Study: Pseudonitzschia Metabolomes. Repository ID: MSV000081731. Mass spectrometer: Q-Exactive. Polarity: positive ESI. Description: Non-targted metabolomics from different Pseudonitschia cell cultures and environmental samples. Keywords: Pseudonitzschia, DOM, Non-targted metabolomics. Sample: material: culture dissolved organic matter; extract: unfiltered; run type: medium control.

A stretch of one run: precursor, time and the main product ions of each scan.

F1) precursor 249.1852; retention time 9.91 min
(81.0701,49), (95.0858,74), (107.0857,97), (109.1014,56), (119.0858,44), (121.1013,65), (122.0727,50), (123.1170,37), (133.1015,113), (135.1169,38), (145.1013,25), (147.1170,102), (157.1014,34), (161.1329,79), (163.1486,145), (165.1279,65), (171.1172,80), (173.1329,121), (177.1642,80), (189.1284,28), (189.1641,105), (203.1800,145), (207.1750,91), (213.1642,379), (221.1344,27), (221.1906,74), (231.1748,221), (249.1851,999)

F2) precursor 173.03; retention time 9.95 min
(97.0077,27), (99.0034,114), (104.0086,15), (122.0194,654), (132.0038,204), (145.0355,32), (149.9407,23), (150.0144,999), (173.0304,64)

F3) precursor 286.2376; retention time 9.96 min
(81.0701,86), (83.0858,41), (85.1013,27), (86.0604,30), (93.0703,25), (95.0857,128), (97.0649,27), (97.1014,36), (107.0859,37), (109.1013,95), (111.0807,23), (121.1013,82), (123.1171,37), (135.1170,85), (138.1279,42), (149.1329,34), (152.1440,55), (166.1595,25), (191.1799,100), (201.1641,33), (208.2064,147), (209.1906,82), (218.1911,27), (226.2172,35), (236.2025,33), (237.1858,27), (251.2021,27), (254.2118,999)

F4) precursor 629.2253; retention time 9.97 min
(230.8461,16), (435.2207,52), (461.2350,73), (476.1853,178), (477.1924,76), (494.1964,33), (495.2034,25), (505.2241,999), (507.2043,324), (512.2094,19), (523.2358,254), (538.1855,19), (541.2429,22), (549.2123,164), (551.1897,22), (567.2249,935), (585.2350,572)

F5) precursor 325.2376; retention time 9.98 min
(95.0858,196), (97.1012,100), (107.0858,92), (109.1014,271), (111.0808,83), (113.0601,83), (119.0856,71), (121.1014,272), (123.0805,75), (123.1168,92), (135.1170,111), (137.0963,417), (137.1326,75), (151.1123,191), (151.1484,419), (155.1071,104), (161.1325,88), (177.1278,317), (179.1433,141), (195.1380,82), (243.2118,84), (261.2216,631), (271.2060,145), (279.2316,378), (289.1784,238), (289.2163,999), (307.2268,377), (325.2361,383)

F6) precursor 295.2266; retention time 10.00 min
(81.0703,123), (83.0858,72), (85.0287,107), (85.0649,90), (89.0600,84), (95.0857,229), (107.0855,127), (109.0648,95), (109.1015,253), (119.0856,92), (121.1014,217), (123.0805,150), (123.1171,151), (133.1013,129), (135.1171,109), (137.0599,72), (137.0962,118), (149.1330,122), (151.1124,107), (151.1483,88), (161.1324,97), (191.1796,185), (193.1212,143), (221.1182,77), (259.1673,182), (277.1799,97), (277.2160,174), (295.2264,999)

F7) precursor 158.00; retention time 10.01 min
(78.9973,64), (97.0078,458), (106.9921,358), (120.0239,23), (125.0028,999), (130.0083,27), (148.0188,58), (158.0033,16)

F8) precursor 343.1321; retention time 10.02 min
(81.0701,8), (95.0856,18), (109.1012,9), (121.1013,8), (133.0649,18), (135.1171,7), (282.2792,332), (302.1808,7), (326.3068,48), (343.1324,999)

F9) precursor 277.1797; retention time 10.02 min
(89.0599,30), (119.0493,15), (147.0443,760), (165.0550,999), (203.1070,198), (221.1178,489), (259.1696,56), (277.1808,37)

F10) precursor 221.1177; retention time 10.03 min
(81.0702,41), (85.0286,45), (91.0545,42), (93.0701,99), (95.0858,62), (105.0700,65), (107.0854,73), (109.1014,40), (119.0859,101), (121.0652,69), (121.1013,44), (133.0651,44), (133.1014,89), (135.1174,40), (147.0443,999), (147.0804,66), (147.1172,50), (161.0963,54), (161.1327,224), (163.1117,62), (165.0550,451), (174.9858,64), (175.1486,43), (189.1277,56), (203.1069,171), (203.1429,47), (203.1797,41), (221.1176,99)

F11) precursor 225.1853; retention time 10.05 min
(81.0702,416), (83.0859,117), (85.0652,77), (93.0702,356), (95.0857,546), (105.0702,196), (107.0857,379), (109.1014,410), (111.0804,182), (113.9639,114), (119.0859,174), (121.1015,255), (123.0808,80), (123.1171,340), (133.1013,531), (137.1324,118), (147.1171,393), (149.1328,924), (151.1120,251), (156.9754,172), (159.9694,82), (160.9712,82), (167.1434,999), (178.9573,117), (189.1642,812), (201.9759,126), (207.1748,465), (225.1844,427)

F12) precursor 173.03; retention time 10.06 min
(90.9033,12), (97.0078,28), (99.0034,113), (104.0086,16), (122.0194,639), (132.0038,197), (145.0354,31), (149.9407,28), (150.0145,999), (173.0305,60)

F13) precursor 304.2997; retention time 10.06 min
(91.0544,460), (212.2377,250), (263.1964,6), (304.2999,999)

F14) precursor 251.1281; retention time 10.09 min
(81.0701,52), (93.0700,31), (95.0856,55), (97.0649,33), (105.0702,35), (107.0859,36), (109.0651,26), (109.1013,46), (119.0859,40), (121.1017,48), (123.0805,91), (123.1172,31), (131.0857,24), (135.1172,25), (145.1013,47), (147.1172,111), (149.0237,999), (159.1175,45), (163.1125,30), (175.1119,50), (177.0550,133), (177.1277,29), (187.1485,33), (191.1433,30), (205.1593,42), (215.1801,41), (233.1541,114), (233.1912,31)

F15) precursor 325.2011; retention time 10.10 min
(81.0701,17), (83.0494,16), (95.0858,25), (109.1015,26), (111.0442,49), (111.0805,11), (115.0393,35), (121.1013,22), (123.1171,14), (125.0597,16), (149.0961,15), (153.0549,78), (163.0394,13), (163.1118,14), (177.0915,13), (181.0499,53), (181.1219,28), (191.1070,61), (209.1177,999), (219.1014,25), (237.1126,979), (251.1272,26), (269.1386,211), (293.1752,80), (325.2004,46)

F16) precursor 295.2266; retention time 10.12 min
(81.0701,53), (83.0857,74), (93.0700,46), (95.0856,131), (107.0856,136), (109.1013,442), (113.0598,45), (119.0856,42), (121.1012,124), (123.0805,37), (123.1169,81), (125.0961,40), (133.1015,43), (135.1169,72), (137.0963,109), (147.1169,38), (149.1327,999), (151.1482,39), (161.1325,38), (167.1429,38), (171.1167,39), (201.1640,133), (219.1746,74), (235.2061,49), (241.1959,47), (259.2054,62), (277.2161,119), (295.2265,318)

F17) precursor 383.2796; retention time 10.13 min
(81.0701,160), (83.0856,188), (95.0858,320), (97.1013,154), (107.0856,168), (109.1013,999), (111.0806,181), (111.1173,216), (121.1012,330), (123.0805,169), (123.1172,240), (125.0964,195), (133.1012,182), (135.1169,174), (137.0963,533), (143.1069,163), (149.1326,169), (151.1118,187), (155.1067,312), (193.1588,170), (219.1750,183), (277.2527,252), (319.2639,495), (329.2477,505), (337.2739,182), (347.2192,157), (347.2588,652), (365.2705,250)

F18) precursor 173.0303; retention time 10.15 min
(90.9034,12), (97.0077,26), (99.0033,111), (104.0086,17), (122.0193,648), (132.0037,202), (145.0354,35), (149.9406,31), (150.0143,999), (173.0303,62)

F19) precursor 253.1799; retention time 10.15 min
(81.0701,79), (85.0650,999), (93.0700,168), (95.0856,100), (105.0700,80), (107.0856,117), (109.1014,69), (119.0856,85), (121.1013,133), (123.1172,32), (125.0600,41), (133.1012,184), (135.1169,91), (137.0963,41), (139.0754,29), (147.1169,212), (149.1328,273), (151.1119,69), (153.1276,33), (161.1331,32), (175.1121,29), (175.1486,125), (189.1638,393), (207.1747,273), (221.1544,37), (235.1334,29), (235.1695,43), (253.1777,54)

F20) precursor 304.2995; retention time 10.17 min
(80.0497,14), (91.0543,340), (212.2375,217), (263.1984,7), (304.2996,999)

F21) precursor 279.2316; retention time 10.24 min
(81.0702,114), (93.0700,64), (95.0857,245), (97.0649,69), (107.0857,118), (109.1014,480), (111.0806,122), (121.1013,275), (123.0803,62), (123.1170,151), (133.1016,63), (135.1168,105), (137.0963,880), (139.1119,232), (149.0238,118), (149.1328,218), (151.1122,183), (151.1483,76), (165.1278,69), (173.1330,87), (177.1276,108), (193.1591,150), (203.1798,139), (219.1751,106), (221.1902,66), (243.2114,90), (261.2215,146), (279.2315,999)

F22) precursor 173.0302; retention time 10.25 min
(80.9928,10), (90.9033,16), (97.0077,27), (99.0033,116), (104.0086,17), (122.0194,651), (132.0037,201), (145.0354,34), (149.9406,35), (150.0144,999), (173.0304,60)

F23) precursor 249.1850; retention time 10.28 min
(91.0543,14), (95.0856,15), (99.0442,22), (105.0700,46), (107.0856,13), (109.1012,15), (117.0699,12), (119.0857,51), (131.0856,154), (133.1013,65), (143.0857,18), (145.1013,42), (147.0806,19), (147.1169,22), (157.1015,111), (159.1171,72), (161.0963,25), (171.1171,31), (173.1327,87), (175.1122,77), (175.1483,256), (189.1641,14), (191.1064,13), (199.1483,106), (206.1304,75), (207.1746,33), (217.1591,157), (249.1850,999)

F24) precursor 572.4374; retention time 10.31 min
(85.1015,166), (87.0443,37), (89.0599,999), (90.9359,22), (107.0706,27), (109.0656,30), (117.0910,25), (123.0806,32), (133.0862,676), (135.8482,23), (150.8621,25), (177.1127,193), (177.1263,25), (219.0845,22), (273.2426,32), (415.2534,55), (547.6868,31), (555.4072,30)

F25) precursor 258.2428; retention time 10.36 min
(85.1015,26), (86.0600,15), (90.0551,12), (212.2375,101), (230.2482,999), (240.2324,384), (258.2429,890)

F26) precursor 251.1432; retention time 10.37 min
(81.0702,256), (85.0651,151), (91.0544,385), (95.0856,279), (105.0700,999), (107.0858,238), (109.1014,213), (119.0856,184), (121.1013,283), (123.0806,186), (123.1172,121), (129.0704,143), (131.0495,166), (131.0862,232), (135.1170,166), (139.0390,112), (145.0643,118), (145.1012,273), (146.0731,162), (173.0962,165), (173.1325,129), (175.1487,218), (195.1020,156), (201.1637,156), (219.1756,175), (233.1325,262), (233.1543,140), (251.1442,414)

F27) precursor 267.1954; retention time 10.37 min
(81.0701,242), (93.0700,724), (95.0857,146), (98.9844,212), (105.0702,125), (107.0857,379), (109.1013,130), (119.0858,232), (121.0649,99), (121.1013,146), (123.1169,88), (133.1014,171), (135.1169,466), (137.1328,94), (147.1171,152), (149.1328,337), (153.0913,999), (159.1170,96), (173.1330,108), (175.1484,433), (177.1279,288), (189.1641,445), (193.1589,110), (207.1746,272), (209.1539,346), (217.1594,199), (235.1696,199), (249.1848,191)

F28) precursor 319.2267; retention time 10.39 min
(81.0700,20), (93.0698,22), (95.0856,33), (105.0698,18), (107.0854,23), (109.1013,67), (119.0854,19), (121.1012,21), (123.1166,22), (133.1010,22), (135.1167,16), (139.0753,21), (147.1168,67), (149.0965,52), (163.1117,22), (163.1481,22), (165.1276,73), (171.1168,16), (173.1325,20), (191.1431,88), (199.1485,32), (203.1428,24), (217.1585,43), (245.2267,21), (255.2108,167), (273.2213,165), (301.2146,48), (319.2259,999)

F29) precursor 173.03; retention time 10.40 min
(90.9034,17), (97.0077,28), (99.0033,112), (104.0087,14), (122.0194,644), (131.9296,11), (132.0037,187), (145.0354,38), (149.9406,43), (150.0144,999), (173.0304,64)

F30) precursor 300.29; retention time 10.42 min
(77.0511,13), (83.0857,34), (87.9842,15), (89.0592,13), (92.1197,15), (95.0857,73), (109.1014,31), (123.1173,23), (149.0846,16), (254.1992,22), (259.2470,31), (282.2797,27), (283.2631,999), (300.2928,189)

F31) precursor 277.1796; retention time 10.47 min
(79.0547,43), (81.0702,38), (83.0856,35), (91.0543,35), (93.0699,48), (95.0858,44), (105.0704,34), (107.0855,55), (109.1016,55), (119.0860,45), (121.1018,89), (123.0808,43), (123.1169,35), (135.1174,33), (145.1017,36), (147.0440,39), (147.1171,36), (149.1330,41), (161.0965,37), (161.1313,30), (165.0549,203), (179.1070,107), (221.1178,43), (235.1697,944), (248.0847,36), (259.1681,40), (259.2069,32), (277.1797,999)

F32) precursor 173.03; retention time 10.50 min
(90.9034,26), (97.0077,22), (99.0034,117), (104.0087,16), (122.0194,657), (131.9299,20), (132.0038,190), (145.0354,36), (149.9407,70), (150.0144,999), (173.0304,63)

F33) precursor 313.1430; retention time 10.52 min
(91.0544,999), (109.1014,10), (149.0236,468)

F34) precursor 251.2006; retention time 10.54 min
(81.0701,81), (85.0649,62), (91.0544,66), (93.0700,73), (95.0856,158), (105.0700,205), (107.0857,95), (109.1013,74), (119.0857,201), (121.1013,82), (131.0858,49), (133.1013,245), (135.1170,82), (145.1013,161), (147.1171,42), (149.1327,47), (159.1171,328), (161.1328,102), (163.1120,230), (173.1328,54), (175.1484,999), (177.1278,61), (177.1640,72), (191.1795,45), (193.1588,129), (201.1640,533), (219.1748,880), (251.2009,70)

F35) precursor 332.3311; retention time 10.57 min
(91.0544,408), (109.1013,6), (119.0856,5), (240.2690,258), (332.3315,999)

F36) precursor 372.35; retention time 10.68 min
(81.0701,11), (83.0858,11), (85.1014,13), (95.0856,16), (283.2631,999), (372.3479,251)

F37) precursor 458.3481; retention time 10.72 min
(80.9482,17), (85.1014,259), (87.0442,57), (89.0598,799), (93.0699,91), (95.0857,30), (109.1010,20), (119.0855,18), (121.0649,782), (133.0860,679), (135.0802,17), (139.0753,24), (145.1023,17), (147.0804,120), (149.0960,62), (163.1120,22), (165.0912,500), (177.1124,123), (209.1177,226), (221.1374,20), (227.1284,55), (247.2059,201), (271.1538,18), (291.2317,229), (315.1802,999), (335.2568,19), (441.3221,297), (447.3461,65)

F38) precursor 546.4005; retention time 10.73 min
(80.9480,65), (85.1014,86), (87.0445,55), (89.0599,999), (90.9768,80), (93.0700,43), (95.0856,62), (107.0857,42), (121.0650,506), (123.0805,46), (133.0860,690), (135.0804,83), (147.0807,179), (149.0966,152), (163.1121,89), (165.0921,294), (175.1492,39), (177.1129,81), (209.1185,59), (216.9231,172), (247.2059,173), (291.2307,380), (362.4463,52), (403.2332,143), (407.7480,41), (513.4728,51), (529.3741,198)

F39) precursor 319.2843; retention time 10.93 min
(81.0700,50), (82.9449,42), (83.0859,34), (85.1013,180), (89.0598,999), (95.0852,45), (107.0702,59), (109.1013,124), (121.1012,57), (123.0806,149), (131.0870,32), (133.0860,255), (151.0963,333), (173.1312,36), (206.2334,37)

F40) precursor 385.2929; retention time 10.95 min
(79.0190,11), (95.0859,18), (109.1013,19), (157.0990,11), (191.8013,12), (202.0414,14), (259.8195,13), (274.0639,13), (306.1651,14), (324.3262,999), (385.2913,430)

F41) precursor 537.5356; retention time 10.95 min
(254.2480,11), (281.2950,264), (282.2791,999), (299.3052,211), (537.5289,56)

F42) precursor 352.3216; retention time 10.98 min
(81.0701,782), (83.0857,147), (93.0700,115), (95.0857,816), (97.1014,108), (105.0699,52), (107.0856,107), (109.1014,525), (111.1171,55), (119.0857,57), (121.1013,135), (123.1169,353), (133.1012,67), (135.1171,130), (137.1326,191), (141.1276,144), (145.1010,58), (149.1328,48), (151.1486,70), (161.1327,137), (173.1327,49), (179.1433,55), (187.1484,45), (195.1744,69), (299.2729,46), (317.2844,156), (335.2947,999), (352.3222,203)

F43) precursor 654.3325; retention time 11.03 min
(109.1017,41), (110.9070,49), (147.1171,66), (197.1955,47), (204.0294,44), (337.0255,314), (365.1115,59), (375.0536,43), (393.0878,102), (469.1142,53), (525.1780,387), (581.2433,999), (622.0148,49), (637.3065,917)

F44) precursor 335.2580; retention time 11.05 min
(81.0698,44), (93.0700,49), (95.0853,64), (109.0942,41), (109.1015,98), (111.0805,46), (119.0859,45), (121.1014,78), (123.0801,101), (123.1167,63), (139.0758,75), (147.1167,73), (163.1119,76), (198.1250,47), (208.0207,45), (217.0800,42), (227.1893,47), (275.2372,216), (303.2316,999)

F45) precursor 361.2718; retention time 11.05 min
(96.0720,125), (104.9678,189), (122.9792,152), (129.0700,151), (143.9335,121), (179.8840,131), (200.0761,116), (255.2308,999), (262.8687,135), (281.1550,235), (343.0737,147), (346.0573,137)

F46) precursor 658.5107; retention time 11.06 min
(85.1013,168), (87.0443,78), (89.0598,999), (97.1018,23), (107.0706,36), (117.0913,115), (133.0861,627), (177.1123,218), (183.1625,21), (271.2641,79), (346.8287,22), (447.3499,28), (641.4811,38)

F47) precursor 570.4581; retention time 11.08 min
(83.0857,27), (85.1014,159), (87.0444,48), (89.0599,999), (97.1014,39), (99.1171,14), (107.0705,38), (111.1169,44), (113.1324,11), (117.0910,73), (131.0701,24), (133.0861,658), (177.1125,227), (183.2109,10), (221.1384,42), (227.2386,12), (271.2633,77), (283.1759,22), (315.2894,53), (327.2013,27), (371.2284,79), (447.3484,56), (465.3769,10), (553.4316,107), (570.4586,13)

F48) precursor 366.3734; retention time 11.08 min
(81.0702,401), (83.0857,568), (85.1014,234), (93.0702,184), (95.0856,553), (97.0651,168), (97.1013,602), (100.0756,220), (107.0858,165), (109.1014,305), (111.0804,57), (111.1169,326), (114.0918,85), (121.1013,368), (123.1170,91), (125.0962,207), (125.1323,45), (128.1072,88), (135.1172,387), (137.1330,45), (142.1230,57), (149.1328,242), (163.1487,84), (209.1898,45), (284.2926,43), (331.3352,390), (349.3464,500), (366.3736,999)

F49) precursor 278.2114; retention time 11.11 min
(88.0951,8), (151.0631,232), (166.0865,691), (278.2114,999)

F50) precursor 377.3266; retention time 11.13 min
(85.1015,140), (89.0598,999), (95.0856,38), (97.1007,25), (107.0702,83), (111.1174,26), (123.0805,105), (133.0862,349), (151.0970,40), (177.1125,51), (195.1228,231), (203.2051,23), (227.2017,20), (263.1387,22), (275.9615,25), (297.2386,129), (359.2948,36), (377.3224,54)

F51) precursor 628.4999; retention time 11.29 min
(83.0858,42), (85.1014,153), (87.0442,51), (89.0598,999), (97.1013,48), (107.0703,36), (111.1168,30), (117.0913,83), (125.1325,26), (131.0703,13), (133.0860,616), (161.1175,11), (177.1125,198), (197.2257,14), (221.1392,42), (283.1751,28), (285.2789,59), (329.3063,47), (415.2532,46), (447.3467,43), (448.3535,11), (611.4730,81), (628.4995,30)
